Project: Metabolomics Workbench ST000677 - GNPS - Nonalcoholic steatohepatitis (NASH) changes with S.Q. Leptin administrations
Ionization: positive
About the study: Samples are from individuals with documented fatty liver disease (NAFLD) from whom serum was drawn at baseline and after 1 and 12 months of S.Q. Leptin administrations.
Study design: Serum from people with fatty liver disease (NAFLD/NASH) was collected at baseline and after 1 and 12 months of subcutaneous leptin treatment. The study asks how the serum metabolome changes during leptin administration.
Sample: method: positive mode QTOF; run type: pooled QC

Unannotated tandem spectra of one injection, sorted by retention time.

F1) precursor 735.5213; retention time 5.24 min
strong (>30%): 677.5490 735.5248
medium (5-30%): 184.0732 185.0762 617.1757 638.4452 676.4732 676.5450 697.5235 705.5072
weak (<5%): 459.7678 514.4638 638.4698 675.2390 675.5189 675.9598 676.5213 706.0278

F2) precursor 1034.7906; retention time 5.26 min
strong (>30%): 697.5284 1034.7832
medium (5-30%): 413.2610 638.4440 644.3076 698.5375
weak (<5%): 414.2667 514.4594 638.4792 643.2740 643.2924 644.2704 675.5610

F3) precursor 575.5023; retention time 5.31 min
strong (>30%): 575.5010
medium (5-30%): 149.0220 205.0838 279.1606 280.1619
weak (<5%): 150.0231 206.0895 239.2403 263.2349 279.1841 296.1776 297.1968 413.2539

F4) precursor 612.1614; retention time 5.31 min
strong (>30%): 281.0506 297.0813 355.0700 612.1649
medium (5-30%): 207.0302 223.0629 299.0641 371.0975 373.0810 595.1346
weak (<5%): 265.0233 267.0031 299.0487

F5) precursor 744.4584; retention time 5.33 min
strong (>30%): 219.1730 632.3311 688.3898
medium (5-30%): 163.1124 184.0710 540.4730 603.5322 632.3065 664.4672 685.4697 688.3624 688.4397 707.5628 723.5319 724.5543 744.4486
weak (<5%): 179.1051 576.2787

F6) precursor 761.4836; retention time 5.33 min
strong (>30%): 219.1734 703.5649 761.4795
medium (5-30%): 184.0723 688.3950 702.5706 723.5427 731.5147 744.4545
weak (<5%): 185.0784 540.4731 632.3170 632.3443 664.4690 701.9777 731.5555

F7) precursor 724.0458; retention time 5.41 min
strong (>30%): 540.4747 664.4668 665.4678
medium (5-30%): 541.4763 724.0373
weak (<5%): 146.9823 500.4836

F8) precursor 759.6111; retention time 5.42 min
strong (>30%): 701.5590
medium (5-30%): 184.0735

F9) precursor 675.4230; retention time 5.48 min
strong (>30%): 184.0727 675.4199
weak (<5%): 125.0010 397.3047 616.1660 617.1871 657.5217 673.2761

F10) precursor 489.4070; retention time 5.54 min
strong (>30%): 489.4076
medium (5-30%): 59.0636 317.1063 335.1233 364.3385 431.3813 454.3299
weak (<5%): 364.3606

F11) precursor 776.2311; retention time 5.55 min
strong (>30%): 371.1017 776.2311
medium (5-30%): 281.0500 297.0822 341.0173 355.0712 429.0909 445.1203 503.1065 519.1387 741.1853
weak (<5%): 184.0729 207.0303 221.0860 223.0627 266.9994 389.1073 415.0384

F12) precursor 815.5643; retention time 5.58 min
strong (>30%): 815.5599
medium (5-30%): 184.0731 219.1736 233.1876 599.4984 757.5376
weak (<5%): 626.5178 653.4824 711.5317 711.5605 712.4249 712.5134 713.5467 756.4373 780.5317 798.5410 802.5323 812.9416

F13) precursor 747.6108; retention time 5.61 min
strong (>30%): 184.0723 689.5572
weak (<5%): 469.3341

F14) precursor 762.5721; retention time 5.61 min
strong (>30%): 704.5215 762.5684
medium (5-30%): 184.0728 621.4893
weak (<5%): 621.5220 745.5258

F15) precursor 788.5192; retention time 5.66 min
strong (>30%): 730.5339
medium (5-30%): 184.0719 788.5109

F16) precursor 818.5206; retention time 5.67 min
strong (>30%): 731.5387 818.5228
medium (5-30%): 184.0738 730.5460 759.4436
weak (<5%): 752.5137 760.5694 760.5991 806.5049

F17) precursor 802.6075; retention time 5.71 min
strong (>30%): 219.1735 220.1766 785.5284
medium (5-30%): 729.4651
weak (<5%): 203.1422 619.4678 743.4581 799.9904

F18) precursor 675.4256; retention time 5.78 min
strong (>30%): 675.4233
medium (5-30%): 184.0726
weak (<5%): 616.1655 616.1926 617.1781 673.2550

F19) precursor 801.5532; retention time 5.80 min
strong (>30%): 219.1742 801.5590
medium (5-30%): 784.5240
weak (<5%): 184.0733 728.4662

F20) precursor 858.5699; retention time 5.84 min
strong (>30%): 858.5828
medium (5-30%): 184.0731 544.3425 757.5565 800.5757
weak (<5%): 59.0618 185.0738 262.0504 534.9640 725.5556 726.5685 756.5577 758.5859 766.5441 766.5887 778.5504 798.4886 799.5327

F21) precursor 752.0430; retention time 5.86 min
strong (>30%): 725.5553 752.0378
medium (5-30%): 184.0717 542.4891 569.4528 595.4736 666.4901 693.4396 719.4677 730.5347
weak (<5%): 146.9804 185.0808 693.4710 726.5475 726.5703

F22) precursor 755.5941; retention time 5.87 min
strong (>30%): 184.0730
medium (5-30%): 185.0754 725.5506

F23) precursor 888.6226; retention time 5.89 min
strong (>30%): 628.5367 830.5662
medium (5-30%): 184.0725 627.5333
weak (<5%): 341.3062 342.3065

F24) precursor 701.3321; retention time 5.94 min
strong (>30%): 184.0739

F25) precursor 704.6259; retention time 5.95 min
strong (>30%): 184.0727 185.0751
medium (5-30%): 124.9996 686.5659 702.3319
weak (<5%): 86.0974 184.9607

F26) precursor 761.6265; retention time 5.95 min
strong (>30%): 703.5730
medium (5-30%): 184.0727

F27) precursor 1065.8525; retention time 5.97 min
strong (>30%): 703.5750 725.5544 1065.8435
medium (5-30%): 184.0728
weak (<5%): 666.4719 666.4854 704.6010 802.5640

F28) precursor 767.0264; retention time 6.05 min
strong (>30%): 583.4682 707.4612 708.4664 728.5196 729.5261
medium (5-30%): 146.9814 184.0722 561.4853 562.4860 584.4722 621.4926 625.5122 708.5379 725.5586 726.5624 727.5581 745.4818 751.5699

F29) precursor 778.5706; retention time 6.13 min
strong (>30%): 595.4673 719.4612
medium (5-30%): 146.9811 184.0721 573.4869 751.5746 752.5778

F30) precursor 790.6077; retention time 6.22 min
strong (>30%): 732.5527
medium (5-30%): 184.0725
weak (<5%): 649.5125

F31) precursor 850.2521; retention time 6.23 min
strong (>30%): 355.0692 850.2517
medium (5-30%): 281.0512 341.0179 371.0992 429.0913 445.1191 806.5733 815.2184
weak (<5%): 184.0726 221.0877 223.0647 267.0008 297.0870 415.0338 503.1016 519.1387 577.1174

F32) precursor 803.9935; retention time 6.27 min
strong (>30%): 184.0741 621.4867 745.4760 782.5690 783.5679
medium (5-30%): 185.0764 599.5062 758.5781 784.5453 784.5791
weak (<5%): 124.9991 146.9819 526.3277 784.2881 801.9227 801.9743

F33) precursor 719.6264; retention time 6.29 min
strong (>30%): 184.0734 185.0761
medium (5-30%): 186.0777
weak (<5%): 124.9995 701.5862 717.3091

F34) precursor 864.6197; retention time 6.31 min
strong (>30%): 806.5735
medium (5-30%): 184.0737 782.5435 782.5861 804.4817
weak (<5%): 518.3427 526.3355 766.6730 804.5204

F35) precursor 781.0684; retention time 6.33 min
strong (>30%): 184.0716 597.4813 598.4911 721.4795 722.4784
medium (5-30%): 146.9807 575.4999 758.5761 759.5759 760.5677 760.5925 761.5523
weak (<5%): 465.2313 575.5331 576.5125

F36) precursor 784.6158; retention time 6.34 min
strong (>30%): 184.0731 185.0760
medium (5-30%): 186.0776 782.0745
weak (<5%): 124.9999

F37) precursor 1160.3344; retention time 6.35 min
strong (>30%): 758.5656 780.5487 782.5662 804.5533 1160.3324
medium (5-30%): 184.0725 597.4879 721.4664 758.6033 781.5522
weak (<5%): 502.3380 621.4876 722.4809 759.5668 781.5297 783.6137

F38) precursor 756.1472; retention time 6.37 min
strong (>30%): 184.0743
medium (5-30%): 185.0713

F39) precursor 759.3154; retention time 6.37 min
strong (>30%): 184.0731
medium (5-30%): 125.0003 185.0755 757.1523
weak (<5%): 86.0980 184.9614 496.3395 497.3415

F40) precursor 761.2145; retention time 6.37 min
strong (>30%): 184.0737 185.0765
medium (5-30%): 186.0781
weak (<5%): 124.9998 187.0787 759.1516

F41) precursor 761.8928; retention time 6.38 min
strong (>30%): 184.0735 185.0767 186.0781
medium (5-30%): 187.0810 759.1464
weak (<5%): 125.0000

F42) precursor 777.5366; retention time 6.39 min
strong (>30%): 777.5408
medium (5-30%): 478.3266 502.3303
weak (<5%): 184.0737 443.2500 478.2581 521.3044 575.5012 575.5264 605.5408 637.4276 649.4257 649.9124 718.5196 737.4384 737.4661 758.5355 758.5818

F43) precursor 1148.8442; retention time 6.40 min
strong (>30%): 758.5654 759.5690 780.5456 781.5518 1148.8397
medium (5-30%): 184.0721 721.4738
weak (<5%): 575.5032 597.4854 722.4636

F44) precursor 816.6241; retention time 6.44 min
strong (>30%): 758.5699
medium (5-30%): 184.0731

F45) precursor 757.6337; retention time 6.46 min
strong (>30%): 184.0731
medium (5-30%): 185.0760

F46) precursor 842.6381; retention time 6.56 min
strong (>30%): 784.5842
medium (5-30%): 184.0733 842.6356

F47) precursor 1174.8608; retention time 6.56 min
strong (>30%): 758.5637 780.5539 784.5831 785.5881 806.5657 807.5753 1174.8558
medium (5-30%): 184.0741 747.4881 759.5656 781.5488
weak (<5%): 623.5047 721.4875 748.4723 782.5760

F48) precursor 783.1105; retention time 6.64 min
strong (>30%): 184.0733
medium (5-30%): 781.5549
weak (<5%): 124.9991 185.0767 758.5643 759.5585 780.5490

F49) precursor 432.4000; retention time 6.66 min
strong (>30%): 165.0905 166.0939
medium (5-30%): 397.3816
weak (<5%): 69.0707 97.1052 111.1164 125.1323 137.0947 415.2231

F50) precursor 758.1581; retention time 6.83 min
strong (>30%): 184.0733
weak (<5%): 124.9999 185.0761

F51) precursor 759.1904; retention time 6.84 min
strong (>30%): 184.0730
medium (5-30%): 185.0762
weak (<5%): 124.9992

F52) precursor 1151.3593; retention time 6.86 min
strong (>30%): 760.5802 782.5646 1151.3618
medium (5-30%): 184.0722 723.4945 761.5879 783.5782
weak (<5%): 599.4791 599.5062 758.5745

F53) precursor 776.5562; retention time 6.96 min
strong (>30%): 776.5654
medium (5-30%): 184.0734 387.2895 390.2735 635.5385
weak (<5%): 186.0764 361.2730 416.2931 510.2892 758.5771

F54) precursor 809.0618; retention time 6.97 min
strong (>30%): 184.0724 625.5126 749.5059
medium (5-30%): 146.9808 603.5344 626.5242 750.5104 786.6027
weak (<5%): 465.2313 604.5294 787.5867 788.6025 789.6103 791.6273 791.6630 806.0099

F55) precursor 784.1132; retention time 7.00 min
strong (>30%): 184.0726
weak (<5%): 185.0764 782.0960

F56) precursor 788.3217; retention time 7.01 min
strong (>30%): 184.0734 185.0764
medium (5-30%): 125.0000 186.0777 786.0928
weak (<5%): 86.0979 785.0929

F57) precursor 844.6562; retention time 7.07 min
strong (>30%): 786.5978
medium (5-30%): 184.0728 844.6476

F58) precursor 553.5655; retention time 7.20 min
strong (>30%): 264.2683 265.2721 535.5274
medium (5-30%): 252.2682 253.2716 282.2794 283.2828 505.5172 517.5175
weak (<5%): 534.5234

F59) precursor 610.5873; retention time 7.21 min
strong (>30%): 610.5872
medium (5-30%): 59.0630 575.4902
weak (<5%): 264.2602 283.2597 311.2559 312.2598 313.2646 337.2653 337.2857 338.2762 339.2759 340.3047 534.5226 593.4689 593.5038 593.5302 608.6226

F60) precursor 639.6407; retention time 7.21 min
strong (>30%): 88.1123 639.6375
medium (5-30%): 534.5104 534.5352 552.5324 622.3141 622.4136
weak (<5%): 264.2651 552.5609 622.3924

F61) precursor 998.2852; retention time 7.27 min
strong (>30%): 998.2893
medium (5-30%): 281.0504 355.0695 371.1003 429.0886 445.1189 503.1067 963.2509
weak (<5%): 221.0861 223.0633 266.9961 297.0804 341.0173 415.0339 519.1153 519.1426 725.1562 981.5912

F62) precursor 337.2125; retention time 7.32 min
strong (>30%): 59.0629
medium (5-30%): 279.0851 337.2115

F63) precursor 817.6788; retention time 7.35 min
strong (>30%): 759.6305 817.6726
medium (5-30%): 184.0728
weak (<5%): 185.0779 465.3432 655.6021 730.5797 757.5045 758.5186 758.5925 759.5276 799.6528 800.6176

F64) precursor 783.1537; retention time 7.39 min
strong (>30%): 184.0732
medium (5-30%): 124.9997 599.5605 641.5589 723.4832 723.5510 724.5395 762.6023 781.6097
weak (<5%): 146.9814 639.5699 642.5342 723.5165 743.4863 758.5610

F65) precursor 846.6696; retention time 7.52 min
strong (>30%): 788.6168
medium (5-30%): 184.0736

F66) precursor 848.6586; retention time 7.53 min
strong (>30%): 848.6522
medium (5-30%): 184.0732 790.6216
weak (<5%): 415.2668 789.6215 845.9517

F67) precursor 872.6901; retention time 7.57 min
strong (>30%): 814.6321
medium (5-30%): 184.0731
weak (<5%): 813.5670

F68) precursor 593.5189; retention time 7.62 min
strong (>30%): 313.2742 337.2726 575.5063 575.5568 593.5146
medium (5-30%): 262.2487 263.2564 311.2554 339.2939 557.5363
weak (<5%): 83.0839 239.2364 250.2549 262.2641 264.2714 265.2750 355.0870 575.4153

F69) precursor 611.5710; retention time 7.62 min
strong (>30%): 313.2732 314.2773 576.5070
medium (5-30%): 311.2576 312.2619 337.2728 338.2770 339.2895 340.2932 594.5157
weak (<5%): 263.2364 575.5028

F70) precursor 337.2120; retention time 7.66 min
strong (>30%): 59.0630 337.2134
medium (5-30%): 95.0855 149.1294 245.2404 263.2401 279.0935
weak (<5%): 69.0697 81.0683 245.2215

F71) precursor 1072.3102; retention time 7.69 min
strong (>30%): 1072.3083
medium (5-30%): 355.0704 371.0981 429.0855 445.1198 1037.2705
weak (<5%): 221.0852 223.0636 267.0006 281.0499 295.0994 297.0874 341.0140 503.1080 519.1415 577.1147 815.2006 1021.2465

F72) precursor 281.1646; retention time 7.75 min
strong (>30%): 149.0230 150.0268 151.0279
medium (5-30%): 206.0890 207.0929 281.1642
weak (<5%): 121.0269 122.0331 123.0328 205.0844

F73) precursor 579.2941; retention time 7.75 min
strong (>30%): 301.1419
medium (5-30%): 579.2969

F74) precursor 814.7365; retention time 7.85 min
strong (>30%): 184.0725 185.0755
medium (5-30%): 796.6762 812.0885
weak (<5%): 124.9996
